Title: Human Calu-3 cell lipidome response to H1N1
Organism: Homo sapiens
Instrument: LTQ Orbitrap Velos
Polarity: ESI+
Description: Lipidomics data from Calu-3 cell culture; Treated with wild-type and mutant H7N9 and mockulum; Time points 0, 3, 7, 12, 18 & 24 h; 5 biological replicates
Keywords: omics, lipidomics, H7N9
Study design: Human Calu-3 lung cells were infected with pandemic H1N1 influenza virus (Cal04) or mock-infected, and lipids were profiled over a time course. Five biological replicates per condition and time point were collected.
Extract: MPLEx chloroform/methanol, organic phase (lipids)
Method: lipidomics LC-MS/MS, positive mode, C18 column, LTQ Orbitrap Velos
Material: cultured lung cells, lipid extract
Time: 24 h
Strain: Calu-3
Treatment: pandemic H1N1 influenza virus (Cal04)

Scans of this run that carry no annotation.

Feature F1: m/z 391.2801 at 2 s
Peak;m/e;Relative intensity
1;71.0669;6
2;113.0843;27
3;148.9750;86
4;166.9527;19
5;261.0796;25
6;279.1001;100

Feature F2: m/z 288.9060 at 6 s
Peak;m/e;Relative intensity
1;106.0850;14
2;177.0064;5
3;178.0690;5
4;179.0408;8
5;191.0216;55
6;201.0170;16
7;227.1976;8
8;265.9377;13
9;279.9532;100
10;280.8084;7

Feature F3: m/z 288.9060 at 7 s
Peak;m/e;Relative intensity
1;106.0935;55
2;177.0451;13
3;179.0581;15
4;227.0622;11
5;243.9453;14
6;245.0406;11
7;253.0149;32
8;261.9222;100
9;271.1004;59
10;279.9873;10

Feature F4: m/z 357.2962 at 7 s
Peak;m/e;Relative intensity
1;115.0376;17
2;227.9223;13
3;267.9641;33
4;278.8100;24
5;279.9528;13
6;288.8056;13
7;316.8541;100
8;326.8494;28
9;333.8878;30
10;343.8832;7

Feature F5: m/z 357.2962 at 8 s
Peak;m/e;Relative intensity
1;113.0837;8
2;114.9828;36
3;132.9663;23
4;227.1223;18
5;245.1068;100
6;312.0302;6
7;312.9101;6
8;339.1323;8
9;340.0889;8

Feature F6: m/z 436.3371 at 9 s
Peak;m/e;Relative intensity
1;98.9832;100
2;210.9475;33
3;212.9443;20
4;318.8525;8
5;320.8500;9
6;324.9124;6
7;348.0274;6
8;408.7827;6
9;409.7823;60
10;419.7773;17

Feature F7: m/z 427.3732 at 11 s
Peak;m/e;Relative intensity
1;101.0586;39
2;111.0428;100
3;129.0531;73
4;147.0636;5
5;269.2075;15
6;372.8828;22
7;382.8790;4

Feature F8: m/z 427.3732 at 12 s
Peak;m/e;Relative intensity
1;128.9498;13
2;269.1116;100
3;287.1188;25
4;409.1259;5

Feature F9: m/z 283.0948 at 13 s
Peak;m/e;Relative intensity
1;95.0845;32
2;109.0999;27
3;121.0994;18
4;135.1150;15
5;227.9223;78
6;237.9173;26
7;255.9534;100
8;265.9489;20
9;274.9648;41
10;278.8103;61

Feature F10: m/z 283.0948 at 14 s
Peak;m/e;Relative intensity
1;169.2175;6
2;177.1091;6
3;227.1796;6
4;239.1559;9
5;241.1735;7
6;241.9358;7
7;247.1978;23
8;248.2079;5
9;265.1852;100
10;266.2610;17

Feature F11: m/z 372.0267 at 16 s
Peak;m/e;Relative intensity
1;128.9801;29
2;146.9639;32
3;241.0556;26
4;242.1578;26
5;259.1385;83
6;260.1732;87
7;327.1611;21
8;354.3607;28
9;355.4237;37
10;356.0991;100

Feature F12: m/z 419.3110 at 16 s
Peak;m/e;Relative intensity
1;140.9888;16
2;149.0216;63
3;318.8522;27
4;320.8501;32
5;369.7404;87
6;371.7407;10
7;373.7365;19
8;379.7370;43
9;396.7871;38
10;409.7819;100

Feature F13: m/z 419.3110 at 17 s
Peak;m/e;Relative intensity
1;127.0625;49
2;149.0233;11
3;275.0839;100
4;293.1382;33
5;377.9311;4
6;401.2092;5
7;402.0307;7

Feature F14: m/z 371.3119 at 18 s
Peak;m/e;Relative intensity
1;101.0587;37
2;111.0428;86
3;129.0531;100
4;147.0631;22
5;195.0327;12
6;285.0063;21
7;348.8994;42
8;355.0652;24
9;358.8958;7
10;365.7434;7

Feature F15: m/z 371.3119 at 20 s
Peak;m/e;Relative intensity
1;128.9812;22
2;147.0204;24
3;241.0837;36
4;259.1491;100
5;353.2131;5
6;355.0464;36

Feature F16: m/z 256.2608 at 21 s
Peak;m/e;Relative intensity
1;152.0073;7
2;197.0437;11
3;200.0949;7
4;211.1597;6
5;215.9640;28
6;220.2325;35
7;228.1569;8
8;234.0170;5
9;238.1588;100
10;239.1816;65

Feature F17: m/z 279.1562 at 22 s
Peak;m/e;Relative intensity
1;149.0421;23
2;167.0089;12
3;204.9941;100
4;237.9700;5
5;251.2042;4
6;261.2048;20

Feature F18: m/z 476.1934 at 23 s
Peak;m/e;Relative intensity
1;221.1120;7
2;294.9969;6
3;369.1224;26
4;434.7712;10
5;459.0929;100

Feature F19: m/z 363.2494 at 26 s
Peak;m/e;Relative intensity
1;99.0922;29
2;149.0186;21
3;247.0255;100
4;265.2038;16
5;321.9412;8
6;344.9642;12
7;346.1132;6

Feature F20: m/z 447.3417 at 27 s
Peak;m/e;Relative intensity
1;138.9910;6
2;149.0212;18
3;179.0333;17
4;181.0299;6
5;318.8525;17
6;356.8957;16
7;358.8939;54
8;389.7714;5
9;407.7834;100
10;417.7805;24

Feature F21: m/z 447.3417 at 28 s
Peak;m/e;Relative intensity
1;99.0520;15
2;141.0400;78
3;148.9699;16
4;289.0912;100
5;307.1671;41
6;386.9194;12
7;405.8733;12
8;429.0429;8
9;430.0808;19
10;431.0205;83

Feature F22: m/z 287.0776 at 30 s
Peak;m/e;Relative intensity
1;176.9910;100
2;205.0811;13
3;227.1754;8
4;234.1512;4
5;242.8980;7
6;250.9803;5
7;257.1583;5
8;269.2106;28
9;270.1367;8

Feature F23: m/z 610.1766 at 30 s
Peak;m/e;Relative intensity
1;149.0431;14
2;221.0813;25
3;239.0918;9
4;281.0475;15
5;285.0062;23
6;299.0576;14
7;355.0656;100
8;400.9798;11
9;415.0322;9
10;418.9884;6

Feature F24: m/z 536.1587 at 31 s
Peak;m/e;Relative intensity
1;149.0429;62
2;167.0533;9
3;221.0813;17
4;223.0605;11
5;281.0475;93
6;299.0578;100
7;341.0139;12
8;344.9716;21
9;359.0237;16
10;415.0311;52

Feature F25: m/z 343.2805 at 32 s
Peak;m/e;Relative intensity
1;138.9912;6
2;229.9207;38
3;231.9184;18
4;239.9161;15
5;240.2281;7
6;280.8087;15
7;316.8542;21
8;319.8552;11
9;320.8504;100
10;330.8460;34

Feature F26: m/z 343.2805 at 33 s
Peak;m/e;Relative intensity
1;118.9612;51
2;231.1073;100
3;240.2447;34
4;243.1816;61
5;281.0619;13
6;300.9831;15
7;301.9702;18
8;302.8169;15
9;325.0728;42
10;326.1727;33

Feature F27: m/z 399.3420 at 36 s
Peak;m/e;Relative intensity
1;101.0586;24
2;101.0948;8
3;111.0428;69
4;129.0530;56
5;143.0087;13
6;199.0702;100
7;255.1923;13
8;299.1579;35
9;367.7429;18
10;377.7343;10

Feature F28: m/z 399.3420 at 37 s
Peak;m/e;Relative intensity
1;128.9828;12
2;199.1269;14
3;255.1523;100
4;273.2038;28
5;299.1245;85
6;338.9889;5
7;357.8456;5
8;358.8737;5
9;381.1186;10
10;382.0264;5

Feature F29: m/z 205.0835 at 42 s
Peak;m/e;Relative intensity
1;131.1426;11
2;133.1413;11
3;135.0653;16
4;149.0005;58
5;163.9781;99
6;170.1105;18
7;187.2233;100
8;188.1543;5

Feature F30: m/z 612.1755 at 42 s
Peak;m/e;Relative intensity
1;149.0426;15
2;221.0813;41
3;239.0934;13
4;283.0455;13
5;285.0050;18
6;287.0048;14
7;355.0653;62
8;356.0670;34
9;357.0629;100
10;402.9762;15
